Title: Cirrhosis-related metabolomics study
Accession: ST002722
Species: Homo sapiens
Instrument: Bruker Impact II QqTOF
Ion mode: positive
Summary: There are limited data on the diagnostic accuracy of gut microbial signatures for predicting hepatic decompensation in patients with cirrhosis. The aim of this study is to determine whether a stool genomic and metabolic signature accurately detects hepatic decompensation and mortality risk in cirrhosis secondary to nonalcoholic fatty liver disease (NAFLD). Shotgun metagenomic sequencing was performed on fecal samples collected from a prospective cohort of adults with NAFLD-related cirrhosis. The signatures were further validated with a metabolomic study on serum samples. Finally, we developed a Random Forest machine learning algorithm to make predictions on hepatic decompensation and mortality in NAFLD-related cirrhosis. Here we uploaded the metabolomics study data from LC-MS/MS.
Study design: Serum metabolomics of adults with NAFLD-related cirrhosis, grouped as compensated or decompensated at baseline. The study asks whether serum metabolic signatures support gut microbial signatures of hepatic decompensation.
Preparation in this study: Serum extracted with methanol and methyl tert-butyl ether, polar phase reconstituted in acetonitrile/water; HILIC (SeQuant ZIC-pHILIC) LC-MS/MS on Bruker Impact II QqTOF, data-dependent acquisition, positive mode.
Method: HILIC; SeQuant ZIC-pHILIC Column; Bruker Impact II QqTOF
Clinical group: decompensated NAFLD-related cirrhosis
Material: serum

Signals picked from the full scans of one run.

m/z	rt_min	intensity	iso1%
118.049	7.45	1.2e3	-
131.117	7.45	8.1e2	-
125.070	7.45	7.8e2	-
114.066	7.50	2.5e3	-
454.292	7.50	2.5e3	-
190.082	7.50	1.5e3	-
583.256	7.50	8.1e2	-
676.546	7.55	1.2e3	-
546.353	7.55	9.9e2	-
418.242	7.55	7.5e2	-
468.346	7.55	7.4e2	-
439.282	7.55	7.4e2	-
605.297	7.55	7.4e2	-
806.570	7.55	6.6e2	-
707.427	7.55	6.4e2	-
86.097	7.55	4.3e2	-
778.483	7.55	4.1e2	-
460.251	7.55	4.1e2	-
680.480	7.60	5.7e2	-
123.010	7.60	5.2e2	-
777.688	7.60	5.2e2	-
668.397	7.60	4.9e2	-
391.225	7.60	4.9e2	-
788.606	7.60	4.5e2	-
782.567	7.65	1.6e3	69
168.068	7.65	9.7e2	-
102.055	7.65	9.7e2	-
889.552	7.65	7.2e2	-
786.597	7.70	2.4e3	-
566.309	7.70	1.4e3	-
564.290	7.70	1.4e3	-
281.074	7.70	1.4e3	-
116.070	7.70	9.2e2	-
785.595	7.70	8.4e2	-
104.070	7.70	7.2e2	-
90.055	7.70	6.9e2	-
164.090	7.70	6.5e2	-
148.060	7.75	1.4e3	-
810.595	7.75	6.0e2	-
194.102	7.75	5.5e2	-
380.255	7.75	5.5e2	-
647.511	7.75	4.9e2	-
282.100	7.78	1.6e3	-
172.095	7.78	1.2e3	-
153.021	7.78	1.2e3	-
228.196	7.78	6.8e2	-
421.269	7.78	6.0e2	-
832.524	7.78	5.2e2	-
413.142	7.83	1.8e3	-
183.101	7.83	6.4e2	-
328.139	7.88	2.3e3	-
453.280	7.88	1.2e3	-
455.295	7.88	7.2e2	-
123.065	7.93	2.2e3	-
275.195	7.93	1.4e3	-
316.113	7.93	7.7e2	-
409.237	7.93	6.0e2	-
456.305	7.93	5.0e2	-
202.154	7.98	1.9e3	-
159.076	7.98	7.6e2	-
313.276	7.98	6.5e2	-
639.435	7.98	6.4e2	-
597.314	8.02	1.5e3	-
456.309	8.02	7.7e2	-
855.336	8.02	6.2e2	-
76.039	8.07	1.8e3	-
98.096	8.07	1.1e3	-
621.313	8.07	1.0e3	-
202.118	8.07	7.7e2	-
140.067	8.12	2.1e3	-
201.112	8.12	5.4e2	-
169.059	8.17	1.4e3	-
641.448	8.17	1.4e3	-
222.097	8.17	1.3e3	-
129.054	8.17	9.9e2	-
106.050	8.17	6.7e2	-
176.138	8.22	1.7e3	-
165.076	8.22	1.4e3	-
186.076	8.22	1.3e3	-
155.044	8.26	2.1e3	-
419.254	8.26	1.1e3	-
241.082	8.31	7.0e2	-
198.097	8.31	5.1e2	-
317.207	8.35	1.7e3	-
180.085	8.35	1.6e3	-
72.081	8.35	7.1e2	-
162.112	8.37	8.7e2	-
247.128	8.37	6.2e2	-
439.274	8.41	5.3e2	-
311.201	8.41	4.4e2	-
100.075	8.44	8.2e2	-
146.034	8.44	5.0e2	-
197.128	8.46	1.4e3	-
103.051	8.46	1.3e3	-
73.011	8.46	6.4e2	-
147.076	8.46	6.3e2	-
100.039	8.49	6.8e2	-
105.029	8.53	1.1e3	-
347.122	8.58	1.4e3	-
290.084	8.58	7.2e2	-
148.096	8.63	2.3e3	-
114.127	8.63	2.3e3	-
201.112	8.63	4.8e2	-
183.102	8.63	4.5e2	-
281.111	8.67	9.6e2	-
634.138	8.67	9.0e2	-
158.118	8.67	8.2e2	-
135.064	8.72	1.7e3	-
99.045	8.72	8.8e2	-
88.021	8.72	7.8e2	-
436.251	8.72	7.0e2	-
476.273	8.72	5.0e2	-
110.071	8.81	1.1e3	-
247.128	8.81	1.0e3	-
168.068	8.86	2.2e3	-
311.201	8.86	5.5e2	-
148.075	8.91	1.8e3	-
602.343	8.91	1.4e3	-
146.117	8.91	9.2e2	-
105.045	8.91	8.9e2	-
172.095	8.91	8.7e2	-
100.112	8.91	7.2e2	-
600.328	8.96	2.5e3	34
179.004	8.96	1.1e3	-
121.065	8.96	1.1e3	-
93.070	8.96	7.4e2	-
338.133	8.96	6.6e2	-
510.359	8.96	5.8e2	-
701.555	9.00	1.3e3	-
333.145	9.00	9.1e2	-
550.314	9.05	2.2e3	-
552.328	9.05	1.8e3	-
174.111	9.05	1.6e3	-
222.097	9.05	1.3e3	-
707.425	9.05	7.3e2	-
437.267	9.10	6.9e2	-
155.010	9.15	1.3e3	-
435.250	9.15	7.0e2	-
178.052	9.20	2.6e3	-
221.091	9.20	2.0e3	-
234.077	9.20	1.6e3	-
159.050	9.20	1.4e3	-
789.613	9.20	4.9e2	-
484.182	9.25	1.3e3	-
181.070	9.25	1.2e3	-
483.366	9.25	1.0e3	46
734.570	9.25	8.6e2	-
384.149	9.25	6.9e2	-
177.087	9.25	5.7e2	-
732.604	9.25	4.8e2	-
84.081	9.30	2.2e3	-
566.349	9.30	1.5e3	-
500.215	9.30	1.5e3	-
121.012	9.30	1.4e3	-
87.026	9.30	1.2e3	-
205.067	9.30	1.1e3	-
568.358	9.30	1.1e3	-
166.052	9.30	1.0e3	-
217.096	9.30	9.0e2	-
812.608	9.30	8.3e2	-
689.556	9.30	6.3e2	-
542.344	9.35	1.8e3	-
810.596	9.35	1.4e3	52
215.139	9.35	1.4e3	-
115.050	9.35	1.3e3	-
729.586	9.35	8.5e2	-
228.196	9.35	7.8e2	-
808.581	9.35	7.5e2	-
813.676	9.35	7.1e2	-
744.591	9.35	7.0e2	-
154.084	9.35	6.1e2	-
144.065	9.40	1.5e3	-
456.331	9.40	1.2e3	-
731.603	9.40	9.5e2	-
770.599	9.40	4.0e2	-
400.342	9.45	2.5e3	-
424.342	9.45	2.4e3	32
398.326	9.45	1.3e3	-
785.647	9.45	7.3e2	-
160.096	9.50	1.4e3	-
247.129	9.50	1.2e3	-
143.117	9.56	2.0e3	-
164.062	9.56	1.4e3	-
86.060	9.66	2.0e3	-
227.089	9.78	2.3e3	-
88.039	9.78	1.4e3	-
109.029	9.78	1.3e3	-
97.028	9.83	2.4e3	-
152.037	9.83	2.0e3	-
123.080	9.83	1.9e3	-
149.026	9.83	1.2e3	-
151.075	9.83	1.2e3	-
300.278	9.83	8.5e2	51
81.033	9.83	6.6e2	-
787.598	9.83	6.5e2	-
146.091	9.88	1.9e3	-
213.111	9.88	1.8e3	-
202.082	9.88	1.1e3	-
146.053	9.88	8.6e2	-
141.040	9.93	1.8e3	-
171.076	9.93	8.6e2	-
110.027	9.98	1.2e3	-
144.101	9.98	6.2e2	-
259.092	10.02	1.3e3	-
115.086	10.02	7.7e2	-
134.117	10.02	5.6e2	-
131.117	10.07	2.5e3	-
104.070	10.07	1.7e3	-
188.175	10.07	1.2e3	-
157.169	10.07	5.3e2	-
159.050	10.07	5.3e2	-
125.071	10.17	5.9e2	-
155.069	10.17	8.5e2	-
796.562	10.27	2.1e3	-
611.055	10.27	1.9e3	-
101.034	10.27	1.8e3	-
737.570	10.27	1.7e3	-
551.061	10.27	1.4e3	-
908.076	10.27	1.3e3	-
736.569	10.27	1.3e3	-
601.069	10.27	1.1e3	-
472.555	10.27	1.1e3	-
71.037	10.27	1.0e3	-
579.562	10.27	1.0e3	-
336.053	10.27	9.3e2	-
819.734	10.27	8.5e2	212
794.064	10.27	8.0e2	-
442.060	10.27	6.8e2	-
798.563	10.27	6.3e2	-
739.567	10.32	2.4e3	-
740.566	10.32	2.4e3	76
819.072	10.32	2.2e3	81
554.059	10.32	2.2e3	45
553.060	10.32	2.1e3	-
113.107	10.32	2.1e3	-
738.570	10.32	2.0e3	-
101.023	10.32	2.0e3	-
766.068	10.32	1.8e3	77
495.062	10.32	1.6e3	-
448.052	10.32	1.6e3	-
338.050	10.32	1.5e3	-
340.048	10.32	1.5e3	-
818.073	10.32	1.4e3	-
909.406	10.32	1.4e3	-
908.740	10.32	1.4e3	-
550.064	10.32	1.3e3	-
311.201	10.32	1.2e3	-
315.231	10.32	1.2e3	-
447.053	10.32	1.2e3	-
132.101	10.32	1.2e3	-
910.069	10.32	1.1e3	-
119.034	10.32	1.1e3	-
181.037	10.32	1.1e3	-
666.054	10.32	1.1e3	-
607.558	10.32	1.0e3	-
732.067	10.32	9.5e2	-
147.022	10.32	8.7e2	-
602.067	10.32	8.3e2	-
578.562	10.32	7.3e2	-
156.076	10.32	7.1e2	-
613.052	10.32	6.3e2	-
999.749	10.32	5.4e2	-
393.049	10.32	5.3e2	-
148.003	10.37	2.3e3	-
177.075	10.37	2.1e3	-
128.018	10.37	1.9e3	-
790.571	10.37	1.8e3	-
707.074	10.37	1.8e3	-
167.070	10.37	1.8e3	-
873.070	10.37	1.6e3	71
93.066	10.37	1.5e3	-
654.071	10.37	1.4e3	-
503.052	10.37	1.3e3	-
910.739	10.37	1.3e3	-
606.563	10.37	1.2e3	-
789.576	10.37	1.2e3	-
872.075	10.37	9.7e2	-
580.558	10.37	8.2e2	-
285.047	10.37	7.8e2	-
128.070	10.37	7.5e2	-
605.562	10.37	6.9e2	-
450.052	10.37	6.5e2	-
112.999	10.37	6.4e2	-
419.553	10.37	5.5e2	-
164.091	10.43	1.6e3	-
721.054	10.43	1.1e3	-
730.071	10.43	7.3e2	-
116.034	10.47	2.5e3	-
106.087	10.47	8.0e2	-
175.070	10.52	1.9e3	-
270.149	10.52	8.6e2	-
109.076	10.52	4.4e2	-
131.033	10.57	2.0e3	-
162.075	10.61	1.5e3	-
144.065	10.61	1.0e3	-
332.145	10.61	8.9e2	-
152.032	10.61	6.4e2	-
88.039	10.66	1.8e3	-
155.042	10.66	1.6e3	-
266.122	10.71	7.4e2	-
141.039	10.71	5.4e2	-
175.118	10.76	7.1e2	-
116.034	10.81	1.7e3	-
191.065	10.85	2.5e3	-
213.048	10.85	1.1e3	-
338.192	10.85	5.9e2	-
156.026	10.86	8.9e2	-
218.124	10.86	7.9e2	-
119.090	10.90	5.2e2	-
192.074	10.90	6.1e2	-
169.057	10.90	5.7e2	-
302.121	10.95	6.9e2	-
286.034	10.95	4.5e2	-
274.089	10.95	9.8e2	-
278.124	11.04	9.6e2	-
221.078	11.04	9.3e2	-
291.119	11.04	5.5e2	-
203.074	11.04	5.3e2	-
175.117	11.04	4.9e2	-
344.134	11.05	2.1e3	28
282.118	11.05	1.0e3	-
367.149	11.09	7.8e2	-
326.125	11.09	5.8e2	-
98.975	11.10	2.4e3	-
338.155	11.10	1.7e3	-
157.016	11.10	1.6e3	-
116.985	11.10	7.6e2	-
262.037	11.12	1.8e3	-
177.006	11.12	7.7e2	-
286.033	11.12	5.9e2	-
171.075	11.12	5.6e2	-
198.098	11.12	5.9e2	-
288.074	11.15	7.4e2	-
247.140	11.18	1.4e3	-
158.996	11.18	9.5e2	-
106.050	11.20	5.9e2	-
212.074	11.25	6.6e2	-
311.200	11.25	5.6e2	-
119.089	11.27	6.5e2	-
212.076	11.28	6.4e2	-
367.151	11.29	6.0e2	-
217.034	11.30	1.1e3	-
220.081	11.30	8.5e2	-
172.132	11.30	5.8e2	-
171.075	11.33	7.1e2	-
128.071	11.36	4.5e2	-
132.102	11.36	7.4e2	-
159.050	11.36	6.1e2	-
102.054	11.44	6.9e2	-
192.074	11.46	4.3e2	-
139.039	11.47	6.8e2	-
177.006	11.49	4.8e2	-
277.100	11.50	6.7e2	-
217.037	11.50	5.1e2	-
175.027	11.50	1.1e3	-
149.056	11.50	9.2e2	-
140.001	11.50	4.0e2	-
198.096	11.53	4.9e2	-
277.104	11.54	6.6e2	-
814.316	11.55	5.6e2	-
201.983	11.57	2.0e3	-
141.039	11.57	4.3e2	-
125.071	11.57	1.0e3	-
212.094	11.62	6.5e2	-
276.155	11.65	7.5e2	-
304.161	11.65	8.8e2	-
116.985	11.65	7.0e2	-
147.076	11.69	6.0e2	-
428.279	11.69	4.7e2	-
81.031	11.71	4.7e2	-
309.128	11.72	5.1e2	-
228.194	11.73	5.7e2	-
192.074	11.76	5.3e2	-
262.139	11.78	8.0e2	-
223.074	11.83	1.2e3	-
108.055	11.84	7.0e2	-
116.985	11.85	4.9e2	-
212.093	11.88	5.5e2	-
481.052	12.02	4.8e2	-
503.035	12.02	7.1e2	-
111.074	12.02	3.9e2	-
171.076	12.05	7.7e2	-
151.983	12.07	8.6e2	-
525.018	12.10	5.4e2	-
217.037	12.11	3.6e2	-
263.012	12.12	1.8e3	-
159.050	12.12	4.8e2	-
311.200	12.13	5.4e2	-
311.146	12.18	9.2e2	-
116.070	12.19	5.5e2	-
175.026	12.19	4.3e2	-
158.996	12.28	4.4e2	-
452.278	12.28	3.6e2	-
132.101	12.28	7.8e2	-
129.065	12.39	4.7e2	-
83.021	12.41	1.1e3	-
116.070	12.44	5.4e2	-
171.076	12.45	5.7e2	-
315.232	12.48	6.2e2	-
333.127	12.51	6.3e2	-
